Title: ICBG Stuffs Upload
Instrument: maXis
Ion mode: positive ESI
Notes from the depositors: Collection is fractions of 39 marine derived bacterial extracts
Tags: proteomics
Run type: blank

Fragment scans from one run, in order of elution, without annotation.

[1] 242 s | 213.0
M/Z | height
125.0 | 100
135.0 | 43
90.7 | 36
122.9 | 36
116.5 | 34
127.0 | 34
171.0 | 32
125.1 | 31
159.0 | 31
132.9 | 31
75.4 | 29
89.0 | 29
173.0 | 28
126.0 | 28
134.0 | 26
148.9 | 26
122.9 | 26
176.9 | 25
134.5 | 24
134.9 | 24
136.4 | 24
169.0 | 24
199.1 | 22
144.9 | 20
175.0 | 20
157.0 | 19
212.9 | 18
175.0 | 17
199.9 | 17
157.5 | 16
141.5 | 14
139.0 | 13
143.0 | 12
175.9 | 10
134.4 | 8
188.9 | 5

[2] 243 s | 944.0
M/Z | height
944.0 | 100
433.5 | 67
429.9 | 56
813.7 | 48
657.9 | 46
442.5 | 41
944.1 | 35
451.5 | 34
847.6 | 32
814.1 | 31
882.6 | 24
708.3 | 23
624.8 | 22
938.8 | 20
790.0 | 18
791.8 | 18
404.4 | 14
924.6 | 14
90.7 | 12
941.0 | 11
59.2 | 5
159.3 | 5
330.6 | 5

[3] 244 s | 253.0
M/Z | height
235.0 | 100
253.0 | 87
198.9 | 56
235.0 | 49
216.9 | 49
180.9 | 39
199.9 | 34
164.0 | 24
237.9 | 24
208.9 | 23
176.9 | 23
66.6 | 21
45.8 | 20
189.7 | 20
230.9 | 20
208.5 | 18
217.0 | 18
236.9 | 18
81.0 | 17
234.0 | 17
168.9 | 17
175.0 | 17
216.9 | 17
233.0 | 17
158.9 | 17
134.0 | 16
121.3 | 16
203.9 | 16
188.8 | 15
83.9 | 15
157.0 | 15
165.1 | 15
218.9 | 15
57.4 | 15
136.1 | 15
142.4 | 15

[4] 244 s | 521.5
M/Z | height
440.9 | 100
395.5 | 94
433.9 | 87
351.0 | 70
348.5 | 68
49.2 | 67
321.9 | 67
156.0 | 66
407.5 | 66
404.5 | 65
320.5 | 62
185.9 | 59
319.9 | 59
366.8 | 59
186.1 | 58
330.5 | 58
397.5 | 58
212.4 | 57
349.0 | 57
151.0 | 56
312.2 | 56
249.0 | 54
95.0 | 53
189.0 | 53
303.0 | 53
378.9 | 53
340.9 | 52
395.9 | 52
266.9 | 51
421.5 | 51
166.0 | 49
451.5 | 49
212.4 | 48
217.0 | 48
241.0 | 48
321.5 | 48

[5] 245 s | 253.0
M/Z | height
235.0 | 100
198.9 | 77
216.9 | 72
252.9 | 58
235.9 | 30
218.9 | 27
200.9 | 25
62.7 | 23
213.4 | 22
182.9 | 18
50.0 | 18
193.0 | 18
163.1 | 17
101.9 | 17
175.0 | 17
221.9 | 16
165.1 | 16
253.2 | 16
217.9 | 15
75.3 | 14
212.9 | 14
248.9 | 14
98.0 | 14
199.9 | 14
237.0 | 14
105.1 | 13
46.8 | 12
72.8 | 12
237.7 | 12
196.9 | 11
211.0 | 11
180.9 | 9
227.8 | 9
189.1 | 8
186.1 | 8
104.4 | 7

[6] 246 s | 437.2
M/Z | height
437.2 | 100
246.9 | 23
83.9 | 21
350.9 | 20
352.9 | 18
425.4 | 17
431.8 | 17
388.9 | 16
142.7 | 15
289.1 | 15
338.9 | 14
398.8 | 14
238.9 | 14
326.8 | 14
394.3 | 14
256.9 | 13
323.8 | 13
396.8 | 13
437.0 | 13
437.1 | 13
331.2 | 12
412.6 | 12
162.0 | 11
368.9 | 11
386.9 | 11
264.9 | 10
437.5 | 9
300.9 | 8
399.8 | 6
397.9 | 5
298.2 | 5
391.9 | 4
238.8 | 2

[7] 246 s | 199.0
M/Z | height
175.0 | 100
139.0 | 68
121.0 | 54
177.0 | 47
157.0 | 39
160.0 | 38
118.8 | 29
141.0 | 28
107.0 | 27
109.8 | 25
122.0 | 25
73.7 | 24
140.4 | 24
193.0 | 24
156.9 | 24
164.4 | 24
171.0 | 24
169.0 | 23
162.0 | 23
158.0 | 22
116.7 | 22
134.9 | 22
123.0 | 21
125.0 | 21
139.0 | 21
175.0 | 21
195.0 | 21
60.6 | 20
84.0 | 20
152.9 | 20
61.4 | 19
107.0 | 19
159.0 | 19
120.9 | 19
132.0 | 19
145.9 | 19

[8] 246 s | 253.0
M/Z | height
234.9 | 100
198.9 | 75
216.9 | 49
253.0 | 31
117.0 | 26
147.5 | 25
188.5 | 25
167.0 | 22
231.3 | 22
235.9 | 21
253.0 | 20
51.1 | 20
136.9 | 20
134.9 | 18
158.7 | 18
185.4 | 18
133.0 | 18
155.9 | 17
217.9 | 17
60.8 | 17
201.9 | 17
208.9 | 17
235.0 | 17
156.5 | 16
168.9 | 16
177.0 | 16
182.9 | 16
208.8 | 16
218.9 | 16
232.9 | 16
237.0 | 16
94.2 | 16
161.2 | 15
183.9 | 15
232.9 | 15
248.9 | 14

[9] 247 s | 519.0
M/Z | height
371.0 | 100
453.9 | 92
395.5 | 82
433.9 | 60
183.9 | 56
247.9 | 55
462.2 | 53
432.5 | 52
254.2 | 51
348.5 | 51
136.0 | 50
339.5 | 50
356.8 | 50
406.9 | 50
462.9 | 50
92.6 | 48
338.8 | 48
226.5 | 47
264.9 | 47
330.5 | 47
127.7 | 47
154.0 | 47
321.9 | 46
396.5 | 46
95.0 | 45
167.9 | 45
249.9 | 45
321.0 | 45
202.0 | 44
321.0 | 44
227.0 | 43
330.0 | 43
439.8 | 43
171.0 | 42
324.9 | 42
341.9 | 42

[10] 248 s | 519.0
M/Z | height
454.9 | 100
339.5 | 82
433.9 | 62
348.5 | 52
249.0 | 51
431.9 | 51
142.5 | 49
427.3 | 49
199.4 | 46
432.5 | 46
295.7 | 45
318.9 | 43
330.5 | 42
368.5 | 41
207.0 | 40
247.9 | 40
292.5 | 40
321.5 | 40
478.5 | 40
339.6 | 39
349.0 | 39
229.9 | 38
234.9 | 38
482.9 | 38
176.0 | 38
116.9 | 37
169.0 | 37
377.9 | 35
257.0 | 35
341.9 | 35
384.9 | 35
397.8 | 35
245.9 | 34
331.3 | 34
362.9 | 34
512.1 | 34

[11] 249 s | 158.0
M/Z | height
134.0 | 100
143.0 | 55
116.0 | 47
89.0 | 28
115.9 | 23
80.6 | 22
89.5 | 21
111.0 | 21
98.0 | 21
130.1 | 20
125.0 | 19
99.1 | 18
144.0 | 17
120.9 | 14
117.9 | 14
134.9 | 13
125.8 | 10
130.6 | 10
54.0 | 8
143.1 | 7
125.7 | 7
148.5 | 6
135.0 | 5
135.0 | 5
99.2 | 4

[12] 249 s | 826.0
M/Z | height
826.0 | 100
561.5 | 33
756.1 | 32
608.2 | 27
254.9 | 25
581.9 | 25
176.0 | 24
470.9 | 23
265.9 | 22
245.9 | 21
694.1 | 21
248.8 | 20
494.7 | 19
263.9 | 18
265.9 | 18
527.3 | 18
181.8 | 18
523.1 | 18
813.5 | 18
825.7 | 17
148.1 | 16
662.7 | 16
468.0 | 16
625.9 | 16
490.9 | 15
576.3 | 15
577.8 | 15
581.9 | 15
679.0 | 15
748.7 | 15
717.9 | 14
694.0 | 14
582.8 | 13
605.3 | 12
826.1 | 12
582.8 | 12

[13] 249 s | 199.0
M/Z | height
175.0 | 100
154.0 | 48
121.0 | 48
123.0 | 43
141.0 | 43
177.0 | 40
159.0 | 32
139.0 | 31
157.0 | 30
132.6 | 25
193.0 | 24
68.4 | 24
133.5 | 23
175.0 | 23
181.0 | 22
131.7 | 21
104.8 | 21
76.3 | 19
86.5 | 19
115.4 | 19
120.3 | 19
115.1 | 18
158.0 | 18
124.0 | 18
142.5 | 18
79.4 | 17
139.0 | 16
171.0 | 16
79.4 | 15
100.5 | 15
107.0 | 15
124.4 | 15
161.0 | 15
117.0 | 15
126.0 | 15
123.9 | 14

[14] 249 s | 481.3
M/Z | height
481.3 | 100
481.3 | 54
405.4 | 44
333.8 | 35
343.9 | 32
481.3 | 28
142.4 | 27
406.9 | 25
289.9 | 23
163.0 | 23
311.2 | 20
301.9 | 19
260.6 | 17
333.9 | 17
408.8 | 13
361.4 | 5

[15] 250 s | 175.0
M/Z | height
139.0 | 100
175.0 | 59
120.9 | 32
157.0 | 27
120.9 | 23
120.3 | 21
71.6 | 20
116.0 | 20
116.9 | 20
121.9 | 19
142.0 | 19
66.1 | 18
141.0 | 18
159.0 | 18
62.5 | 17
134.9 | 17
92.1 | 17
125.5 | 17
134.0 | 17
161.7 | 17
107.9 | 16
143.0 | 16
84.8 | 16
98.0 | 15
127.3 | 15
110.1 | 15
151.0 | 15
122.9 | 14
90.9 | 13
115.5 | 13
153.0 | 13
154.9 | 13
112.8 | 13
158.0 | 13
168.9 | 12
175.1 | 12

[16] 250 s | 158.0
M/Z | height
134.0 | 100
98.0 | 57
107.0 | 49
143.0 | 35
89.0 | 34
89.5 | 34
153.9 | 33
116.0 | 32
138.0 | 32
53.6 | 31
134.5 | 30
108.0 | 29
125.0 | 28
126.0 | 27
46.7 | 23
139.0 | 23
116.9 | 21
118.9 | 19
153.0 | 19
107.7 | 9
89.6 | 8
99.9 | 7
107.1 | 7
107.3 | 5

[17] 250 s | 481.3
M/Z | height
481.3 | 100
182.4 | 37
425.3 | 36
328.4 | 30
407.8 | 30
369.3 | 29
428.8 | 28
226.1 | 26
387.8 | 26
316.8 | 23
314.8 | 22
363.0 | 21
327.4 | 21
367.4 | 21
311.0 | 19
228.6 | 18
233.0 | 16
245.9 | 15
424.8 | 13
332.8 | 12
366.8 | 11
235.3 | 9
385.6 | 7
479.6 | 7
300.8 | 6

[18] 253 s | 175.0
M/Z | height
157.0 | 100
175.0 | 80
134.0 | 50
134.9 | 36
138.9 | 35
122.9 | 29
125.0 | 27
136.9 | 26
99.0 | 25
84.5 | 24
134.5 | 24
143.0 | 24
153.0 | 24
74.8 | 23
145.0 | 23
164.0 | 21
141.0 | 21
108.0 | 19
118.9 | 19
143.1 | 19
159.0 | 19
104.0 | 18
116.2 | 18
142.0 | 18
45.1 | 18
134.3 | 18
45.4 | 17
114.8 | 17
116.0 | 17
116.9 | 17
175.0 | 17
121.0 | 17
80.3 | 16
173.0 | 16
80.3 | 16
168.9 | 15

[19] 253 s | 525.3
M/Z | height
525.3 | 100
350.5 | 38
510.0 | 36
332.7 | 33
125.0 | 32
444.8 | 31
171.0 | 29
291.9 | 28
339.5 | 27
384.3 | 26
452.9 | 25
493.5 | 25
342.9 | 24
364.9 | 24
452.0 | 24
493.8 | 24
149.0 | 21
454.9 | 21
380.2 | 21
433.9 | 21
202.1 | 20
312.3 | 20
334.9 | 20
347.8 | 20
321.9 | 19
393.2 | 19
452.8 | 19
312.8 | 18
417.9 | 16
100.3 | 16
419.7 | 14
434.9 | 14
301.8 | 14
432.4 | 13
247.9 | 12
385.4 | 12

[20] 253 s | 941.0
M/Z | height
388.5 | 100
915.0 | 70
822.8 | 59
320.5 | 58
451.5 | 57
804.7 | 57
902.0 | 50
457.8 | 47
361.9 | 43
843.6 | 43
849.6 | 39
905.6 | 39
678.0 | 37
750.6 | 37
525.9 | 34
818.1 | 33
851.1 | 33
794.6 | 30
803.7 | 29
866.6 | 28
168.0 | 25
903.0 | 24
790.0 | 20
447.5 | 16
682.3 | 16
255.7 | 7

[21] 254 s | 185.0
M/Z | height
143.0 | 100
134.0 | 93
116.0 | 42
125.0 | 39
107.0 | 38
102.0 | 34
173.5 | 31
141.0 | 25
143.5 | 24
171.0 | 24
130.1 | 23
135.0 | 23
116.5 | 23
134.1 | 22
158.0 | 21
124.8 | 21
100.5 | 20
152.0 | 19
125.5 | 19
124.2 | 19
56.3 | 18
56.8 | 18
116.9 | 18
165.0 | 18
98.0 | 18
107.5 | 17
146.1 | 17
157.0 | 17
146.0 | 17
159.0 | 16
139.0 | 16
157.0 | 15
164.0 | 14
183.1 | 13
180.9 | 13
101.3 | 10

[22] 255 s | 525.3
M/Z | height
525.3 | 100
391.4 | 42
55.8 | 34
377.4 | 34
506.8 | 32
153.0 | 31
410.9 | 31
509.9 | 31
366.9 | 29
496.7 | 29
144.0 | 29
414.9 | 28
525.2 | 27
321.9 | 27
407.8 | 27
525.3 | 26
400.5 | 25
525.4 | 25
215.0 | 24
330.8 | 24
435.8 | 23
49.1 | 22
342.9 | 22
351.0 | 21
432.9 | 21
456.8 | 21
235.0 | 21
431.9 | 18
284.6 | 14
506.9 | 14
459.2 | 10
332.0 | 9
342.9 | 8

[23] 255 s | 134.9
M/Z | height
125.0 | 100
89.0 | 69
116.0 | 48
49.8 | 5

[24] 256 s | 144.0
M/Z | height
138.9 | 100
144.0 | 50
134.0 | 46
125.0 | 45
81.9 | 44
120.9 | 42
135.0 | 42
134.5 | 38
134.9 | 38
55.2 | 33
116.9 | 32
122.9 | 30
132.0 | 28
98.0 | 26
77.1 | 23
126.2 | 13

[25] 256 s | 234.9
M/Z | height
216.9 | 100
235.0 | 77
198.9 | 67
214.9 | 57
205.9 | 46
215.1 | 46
185.0 | 46
159.0 | 43
210.9 | 43
138.1 | 41
64.8 | 40
157.8 | 40
166.9 | 38
105.0 | 37
218.9 | 36
161.9 | 35
181.0 | 35
196.9 | 35
56.2 | 34
175.0 | 34
199.9 | 34
213.4 | 34
199.0 | 32
100.6 | 31
125.8 | 31
171.0 | 29
200.9 | 29
168.9 | 28
221.3 | 28
148.0 | 27
180.9 | 27
199.1 | 26
157.0 | 22
184.2 | 21
219.4 | 21
139.0 | 15

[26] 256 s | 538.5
M/Z | height
330.5 | 100
312.5 | 67
348.5 | 63
395.5 | 61
450.1 | 58
301.5 | 55
404.5 | 54
75.4 | 50
332.9 | 49
95.0 | 48
488.5 | 48
340.0 | 47
387.0 | 47
341.9 | 46
498.5 | 46
247.9 | 45
339.5 | 45
321.5 | 44
321.9 | 42
395.4 | 42
432.0 | 42
433.5 | 42
472.8 | 42
319.9 | 41
453.9 | 40
367.9 | 39
377.5 | 39
481.3 | 39
496.3 | 39
229.9 | 38
350.5 | 37
368.5 | 37
433.9 | 37
434.0 | 37
446.9 | 36
507.9 | 36

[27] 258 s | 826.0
M/Z | height
826.0 | 100
826.0 | 28
596.2 | 27
64.9 | 25
581.9 | 23
176.0 | 22
822.0 | 21
816.0 | 20
652.7 | 20
823.0 | 20
358.9 | 19
488.7 | 19
565.1 | 19
694.0 | 19
449.9 | 19
693.9 | 19
695.0 | 19
730.6 | 19
257.3 | 17
672.3 | 17
266.9 | 16
469.9 | 16
686.7 | 16
691.0 | 16
489.9 | 15
251.2 | 15
467.3 | 15
583.4 | 15
147.0 | 14
321.9 | 13
638.9 | 13
697.0 | 13
603.0 | 12
826.4 | 11
820.6 | 11
80.4 | 10

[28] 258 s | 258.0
M/Z | height
236.9 | 100
234.9 | 98
158.9 | 87
214.5 | 76
176.9 | 68
210.9 | 68
252.9 | 55
163.7 | 52
218.9 | 48
217.1 | 47
198.0 | 46
168.0 | 45
165.9 | 44
216.9 | 44
230.9 | 44
149.2 | 43
212.9 | 42
180.0 | 40
187.9 | 40
256.0 | 39
198.9 | 38
217.0 | 38
253.6 | 37
180.9 | 32
194.9 | 27
236.6 | 27
250.9 | 27
189.3 | 25
236.4 | 16
242.3 | 15
199.1 | 14
210.7 | 14
76.4 | 13
236.8 | 13
217.6 | 11

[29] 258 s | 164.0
M/Z | height
143.0 | 100
134.0 | 95
77.6 | 53
143.5 | 52
116.0 | 50
74.9 | 49
144.0 | 48
153.0 | 48
107.0 | 46
125.0 | 46
127.0 | 41
121.9 | 40
164.0 | 40
132.9 | 38
111.0 | 28
105.0 | 27
149.1 | 26
136.1 | 22
99.0 | 22
74.9 | 8

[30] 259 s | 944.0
M/Z | height
944.0 | 100
833.9 | 62
636.3 | 49
731.7 | 47
339.5 | 44
154.1 | 39
814.1 | 38
169.0 | 38
714.7 | 35
397.5 | 34
507.5 | 34
516.5 | 34
791.0 | 33
769.7 | 31
697.7 | 30
944.1 | 29
481.5 | 28
720.1 | 26
63.0 | 26
596.9 | 23
902.1 | 22
720.7 | 19
480.5 | 18
633.7 | 18
790.9 | 17
925.5 | 17
558.8 | 6
145.5 | 4

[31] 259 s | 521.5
M/Z | height
339.5 | 100
395.5 | 78
248.9 | 56
454.9 | 54
342.9 | 51
372.9 | 45
184.3 | 39
221.9 | 38
151.2 | 36
404.0 | 36
463.2 | 36
232.9 | 35
348.5 | 35
385.7 | 35
396.0 | 35
433.9 | 34
368.4 | 34
483.0 | 34
136.0 | 32
151.0 | 32
257.0 | 32
329.5 | 32
404.5 | 32
434.0 | 31
46.4 | 30
293.0 | 30
314.8 | 30
341.9 | 30
343.9 | 30
387.0 | 30
390.4 | 30
253.0 | 29
292.5 | 29
452.0 | 29
239.0 | 29
373.8 | 29

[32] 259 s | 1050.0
M/Z | height
129.1 | 100
940.6 | 38
887.0 | 35
884.7 | 31
130.2 | 30
688.8 | 29
1006.0 | 29
1050.0 | 29
52.5 | 28
1007.0 | 27
297.0 | 23
565.8 | 23
1010.0 | 22
1027.0 | 22
516.2 | 21
678.0 | 21
546.0 | 20
904.5 | 20
200.0 | 9
115.0 | 8
135.1 | 8
129.1 | 7

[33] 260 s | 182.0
M/Z | height
153.0 | 100
134.9 | 85
134.0 | 76
125.0 | 50
89.0 | 45
139.0 | 45
157.0 | 43
175.0 | 41
107.0 | 40
116.9 | 40
121.0 | 39
146.0 | 36
155.0 | 36
117.9 | 35
105.1 | 32
107.9 | 32
116.0 | 31
98.0 | 29
139.0 | 28
176.9 | 28
178.9 | 12
157.5 | 9
143.1 | 5
161.7 | 4

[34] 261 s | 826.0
M/Z | height
826.0 | 100
212.4 | 32
360.9 | 23
213.2 | 21
211.1 | 20
281.9 | 20
471.9 | 19
263.9 | 19
470.0 | 19
357.9 | 18
529.9 | 18
469.9 | 17
293.9 | 17
548.9 | 17
255.9 | 16
428.0 | 16
338.9 | 15
560.0 | 15
693.9 | 15
585.2 | 14
49.5 | 13
478.0 | 13
581.9 | 13
649.7 | 13
790.0 | 13
206.1 | 13
826.1 | 13
433.9 | 12
471.9 | 12
212.8 | 11
694.1 | 11
245.9 | 10
419.4 | 10
315.9 | 9
215.6 | 8
642.4 | 7

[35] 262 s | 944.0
M/Z | height
944.0 | 100
508.0 | 27
902.0 | 27
457.3 | 25
344.8 | 23
546.0 | 22
902.0 | 22
189.0 | 22
585.0 | 21
489.4 | 20
815.6 | 20
784.6 | 18
638.2 | 17
567.0 | 17
802.0 | 16
503.4 | 15
794.6 | 15
906.5 | 15
678.0 | 14
944.1 | 11
649.3 | 9

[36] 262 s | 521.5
M/Z | height
235.5 | 100
396.0 | 92
368.5 | 87
392.9 | 84
396.0 | 84
451.5 | 82
432.8 | 81
451.9 | 81
169.0 | 78
319.9 | 75
392.3 | 75
218.1 | 73
370.9 | 73
313.0 | 72
320.9 | 72
348.5 | 72
137.0 | 70
291.5 | 70
341.5 | 70
432.5 | 70
321.9 | 69
257.0 | 67
466.0 | 67
342.9 | 66
360.0 | 66
351.0 | 64
156.0 | 63
492.8 | 63
190.4 | 61
263.1 | 61
266.9 | 61
413.9 | 61
434.9 | 61
455.0 | 61
239.0 | 60
407.8 | 60

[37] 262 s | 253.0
M/Z | height
235.0 | 100
198.9 | 66
253.0 | 36
180.9 | 34
175.0 | 31
217.9 | 29
164.9 | 27
236.9 | 27
111.0 | 23
98.0 | 22
185.9 | 21
217.0 | 21
240.4 | 21
208.9 | 20
194.1 | 20
102.3 | 19
165.0 | 19
168.9 | 19
203.9 | 18
148.2 | 18
164.3 | 18
176.9 | 18
191.0 | 18
245.5 | 18
140.9 | 17
200.9 | 17
219.9 | 17
142.5 | 17
230.1 | 17
199.9 | 17
213.0 | 17
94.8 | 16
93.3 | 16
159.0 | 16
157.3 | 15
83.8 | 14

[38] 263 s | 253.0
M/Z | height
198.9 | 100
234.9 | 94
216.9 | 72
235.9 | 51
116.4 | 46
200.9 | 42
140.0 | 41
253.0 | 41
211.9 | 35
151.0 | 31
231.5 | 31
175.0 | 31
158.9 | 30
186.9 | 30
216.7 | 29
169.0 | 28
185.9 | 28
210.9 | 28
96.5 | 27
208.9 | 27
221.9 | 27
169.0 | 26
212.9 | 25
200.9 | 25
218.9 | 25
230.9 | 25
52.9 | 24
45.8 | 23
250.9 | 23
182.9 | 23
176.9 | 22
188.0 | 22
189.2 | 22
199.9 | 20
130.7 | 19
175.7 | 19

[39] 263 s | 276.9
M/Z | height
234.9 | 100
198.9 | 61
199.0 | 48
235.9 | 48
216.9 | 44
134.9 | 38
152.4 | 33
201.9 | 33
253.9 | 33
170.0 | 31
176.1 | 31
246.1 | 30
175.0 | 29
212.9 | 29
253.0 | 29
153.9 | 29
153.0 | 28
229.9 | 28
144.1 | 27
236.0 | 27
154.9 | 26
171.0 | 26
235.0 | 26
189.0 | 25
153.0 | 25
183.9 | 22
237.0 | 22
199.9 | 22
159.9 | 21
213.9 | 21
218.9 | 20
200.9 | 20
152.0 | 19
230.9 | 19
210.7 | 18
239.1 | 18

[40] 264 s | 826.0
M/Z | height
826.0 | 100
696.0 | 46
583.9 | 42
230.9 | 35
469.9 | 35
264.9 | 33
581.9 | 33
647.3 | 32
694.0 | 32
474.8 | 31
586.8 | 31
739.9 | 31
541.9 | 30
288.8 | 29
671.1 | 29
191.9 | 29
466.0 | 28
826.1 | 28
258.0 | 26
315.2 | 25
564.5 | 25
150.6 | 24
314.2 | 24
690.8 | 24
745.7 | 24
583.9 | 23
694.0 | 23
822.0 | 23
563.9 | 21
785.2 | 21
107.2 | 21
609.1 | 21
618.0 | 21
386.0 | 19
578.0 | 19
624.5 | 19
